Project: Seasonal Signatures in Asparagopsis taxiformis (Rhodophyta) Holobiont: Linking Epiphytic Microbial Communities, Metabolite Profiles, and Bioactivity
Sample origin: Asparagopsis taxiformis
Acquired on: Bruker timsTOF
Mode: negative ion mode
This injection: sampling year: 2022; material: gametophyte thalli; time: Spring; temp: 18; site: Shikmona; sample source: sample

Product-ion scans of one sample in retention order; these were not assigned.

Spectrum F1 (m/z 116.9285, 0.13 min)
116.929 = 100

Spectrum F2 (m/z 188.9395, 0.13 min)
126.904 = 100

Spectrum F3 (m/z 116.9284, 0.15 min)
100.926 = 51; 116.928 = 100

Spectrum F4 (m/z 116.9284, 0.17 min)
100.925 = 47; 116.929 = 100

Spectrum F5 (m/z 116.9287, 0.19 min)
100.926 = 36; 116.929 = 100

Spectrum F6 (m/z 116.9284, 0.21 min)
100.926 = 45; 116.928 = 100

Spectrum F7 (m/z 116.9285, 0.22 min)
100.926 = 65; 116.928 = 100

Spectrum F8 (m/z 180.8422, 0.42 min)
100.926 = 18; 101.930 = 3; 136.924 = 3; 178.845 = 100; 180.842 = 90

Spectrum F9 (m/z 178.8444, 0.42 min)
100.925 = 4; 178.844 = 100

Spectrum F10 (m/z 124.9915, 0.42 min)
106.981 = 36; 124.991 = 100

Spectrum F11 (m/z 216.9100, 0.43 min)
100.989 = 100; 146.045 = 42

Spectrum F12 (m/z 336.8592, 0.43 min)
115.012 = 84; 216.911 = 100

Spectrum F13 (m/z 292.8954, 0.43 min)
126.905 = 89; 127.002 = 81; 220.808 = 83; 221.811 = 100

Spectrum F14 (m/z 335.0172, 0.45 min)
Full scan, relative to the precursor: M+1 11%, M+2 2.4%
126.905 = 100; 253.091 = 73

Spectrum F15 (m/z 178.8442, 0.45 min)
100.925 = 6; 162.841 = 9; 178.844 = 100

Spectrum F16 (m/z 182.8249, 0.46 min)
101.924 = 5; 138.922 = 5; 149.986 = 7; 182.826 = 100

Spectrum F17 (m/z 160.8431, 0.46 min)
158.845 = 68; 160.843 = 100

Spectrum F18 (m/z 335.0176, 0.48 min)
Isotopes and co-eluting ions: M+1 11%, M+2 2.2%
122.993 = 36; 126.905 = 100; 246.817 = 33

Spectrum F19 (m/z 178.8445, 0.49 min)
178.845 = 100; 179.043 = 7

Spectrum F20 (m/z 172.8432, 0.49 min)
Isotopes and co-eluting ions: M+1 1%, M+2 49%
106.154 = 6; 128.893 = 100; 172.844 = 33

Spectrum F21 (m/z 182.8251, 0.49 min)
101.924 = 6; 111.078 = 5; 138.922 = 5; 162.840 = 6; 180.828 = 40; 180.842 = 72; 181.054 = 22; 182.825 = 100

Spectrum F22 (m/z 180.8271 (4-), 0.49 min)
100.928 = 6; 101.925 = 5; 103.543 = 5; 104.976 = 7; 138.923 = 8; 162.841 = 5; 178.845 = 100; 179.039 = 39; 180.828 = 50; 182.826 = 81;
338.682 = 5

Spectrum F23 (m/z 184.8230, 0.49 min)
113.024 = 7; 114.056 = 7; 126.906 = 7; 138.921 = 13; 149.989 = 8; 181.841 = 8; 182.825 = 100; 184.823 = 43

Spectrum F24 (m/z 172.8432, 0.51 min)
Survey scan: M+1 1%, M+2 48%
128.894 = 100; 154.947 = 11; 172.841 = 45

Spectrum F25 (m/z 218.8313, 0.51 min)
126.905 = 8; 172.843 = 100; 174.841 = 61

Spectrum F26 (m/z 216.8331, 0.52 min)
126.906 = 3; 170.845 = 42; 172.843 = 100; 174.841 = 50

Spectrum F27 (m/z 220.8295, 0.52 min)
126.905 = 13; 174.841 = 100

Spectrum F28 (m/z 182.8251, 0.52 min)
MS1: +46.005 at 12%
181.842 = 11; 182.825 = 100; 182.842 = 13; 183.057 = 9

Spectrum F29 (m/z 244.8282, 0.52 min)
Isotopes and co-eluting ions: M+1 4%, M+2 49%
172.844 = 100; 174.030 = 35; 174.842 = 44

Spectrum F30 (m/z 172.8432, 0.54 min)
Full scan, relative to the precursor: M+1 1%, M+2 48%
110.971 = 9; 128.894 = 100; 172.843 = 74

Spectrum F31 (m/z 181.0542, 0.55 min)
118.943 = 66; 181.055 = 100

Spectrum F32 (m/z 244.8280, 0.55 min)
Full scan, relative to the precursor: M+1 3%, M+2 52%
126.905 = 66; 172.843 = 100

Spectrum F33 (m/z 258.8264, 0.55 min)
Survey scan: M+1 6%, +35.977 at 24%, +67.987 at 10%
104.917 = 59; 149.927 = 100; 178.844 = 49; 198.856 = 57

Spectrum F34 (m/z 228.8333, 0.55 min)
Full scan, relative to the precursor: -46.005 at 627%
100.926 = 28; 101.923 = 23; 126.906 = 100

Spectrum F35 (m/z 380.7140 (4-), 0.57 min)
124.992 = 2; 126.905 = 100; 182.824 = 8; 184.824 = 3; 380.713 = 37

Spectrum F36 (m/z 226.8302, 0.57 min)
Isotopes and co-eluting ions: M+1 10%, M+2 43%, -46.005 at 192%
100.924 = 22; 101.922 = 15; 124.993 = 25; 126.904 = 55; 226.830 = 100

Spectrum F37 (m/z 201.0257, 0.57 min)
118.911 = 100

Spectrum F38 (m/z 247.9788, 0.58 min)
103.012 = 39; 126.902 = 100

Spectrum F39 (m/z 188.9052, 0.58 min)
126.905 = 100

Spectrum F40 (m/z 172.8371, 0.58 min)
128.892 = 100

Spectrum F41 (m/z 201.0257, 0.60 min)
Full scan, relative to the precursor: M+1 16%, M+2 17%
157.037 = 100

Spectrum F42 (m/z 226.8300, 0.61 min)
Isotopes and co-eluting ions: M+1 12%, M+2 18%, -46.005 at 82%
101.009 = 19; 126.906 = 30; 226.829 = 100

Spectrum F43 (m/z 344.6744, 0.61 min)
126.905 = 54; 198.856 = 9; 217.770 = 100; 344.675 = 11

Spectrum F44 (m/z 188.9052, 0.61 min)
126.905 = 100

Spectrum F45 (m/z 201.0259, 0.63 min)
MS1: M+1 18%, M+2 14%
113.046 = 82; 157.036 = 100

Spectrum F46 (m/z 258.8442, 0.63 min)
258.844 = 100

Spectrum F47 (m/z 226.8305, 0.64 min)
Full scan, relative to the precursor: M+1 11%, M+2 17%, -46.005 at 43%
126.907 = 18; 226.830 = 100

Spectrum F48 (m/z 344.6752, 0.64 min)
126.905 = 84; 217.771 = 100; 219.768 = 38; 344.672 = 28

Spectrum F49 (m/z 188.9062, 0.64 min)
126.905 = 100

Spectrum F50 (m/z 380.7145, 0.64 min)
126.905 = 100; 380.714 = 13

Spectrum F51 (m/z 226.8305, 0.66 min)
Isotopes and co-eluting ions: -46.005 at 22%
100.925 = 36; 226.830 = 100

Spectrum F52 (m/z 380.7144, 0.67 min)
126.905 = 100; 380.714 = 10

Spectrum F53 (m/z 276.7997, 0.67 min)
126.905 = 100; 276.799 = 47

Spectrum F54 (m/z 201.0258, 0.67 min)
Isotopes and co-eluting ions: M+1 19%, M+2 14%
157.013 = 37; 157.035 = 100

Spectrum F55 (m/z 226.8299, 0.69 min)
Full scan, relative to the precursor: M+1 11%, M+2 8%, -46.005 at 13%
100.926 = 15; 126.903 = 11; 226.830 = 100

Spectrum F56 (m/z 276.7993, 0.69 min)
126.905 = 100; 276.800 = 46

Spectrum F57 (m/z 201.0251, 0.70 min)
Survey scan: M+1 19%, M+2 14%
114.047 = 100; 157.037 = 79

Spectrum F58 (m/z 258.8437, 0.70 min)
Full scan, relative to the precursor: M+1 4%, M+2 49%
120.910 = 100

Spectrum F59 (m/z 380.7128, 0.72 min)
126.905 = 100; 380.714 = 12

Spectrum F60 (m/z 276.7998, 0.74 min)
126.905 = 100; 276.800 = 31

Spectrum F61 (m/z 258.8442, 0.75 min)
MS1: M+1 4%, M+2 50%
118.913 = 100; 258.843 = 63

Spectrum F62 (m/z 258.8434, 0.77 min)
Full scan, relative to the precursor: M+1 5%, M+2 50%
118.914 = 100

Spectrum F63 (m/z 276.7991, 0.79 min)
126.905 = 100; 276.800 = 44

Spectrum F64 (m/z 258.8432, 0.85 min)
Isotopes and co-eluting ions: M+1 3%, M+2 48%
118.914 = 100

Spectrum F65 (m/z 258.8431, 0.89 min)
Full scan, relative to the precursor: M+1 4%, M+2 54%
258.844 = 100

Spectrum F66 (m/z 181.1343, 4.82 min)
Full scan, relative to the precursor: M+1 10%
180.841 = 100

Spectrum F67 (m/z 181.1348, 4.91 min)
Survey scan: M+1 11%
120.939 = 100

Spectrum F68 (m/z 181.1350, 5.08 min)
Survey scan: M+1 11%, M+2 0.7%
180.843 = 100

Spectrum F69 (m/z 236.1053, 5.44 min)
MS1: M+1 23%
173.131 = 100

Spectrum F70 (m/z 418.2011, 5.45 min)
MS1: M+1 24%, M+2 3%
126.905 = 23; 163.089 = 57; 165.102 = 19; 174.069 = 20; 190.098 = 90; 310.129 = 46; 418.197 = 100

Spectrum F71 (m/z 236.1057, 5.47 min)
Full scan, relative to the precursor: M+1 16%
177.094 = 71; 190.132 = 79; 192.117 = 100

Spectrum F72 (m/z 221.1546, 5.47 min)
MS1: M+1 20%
220.146 = 54; 221.155 = 100

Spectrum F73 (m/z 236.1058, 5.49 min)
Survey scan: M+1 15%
192.113 = 100

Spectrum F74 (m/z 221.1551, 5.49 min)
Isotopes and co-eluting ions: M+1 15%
221.156 = 100
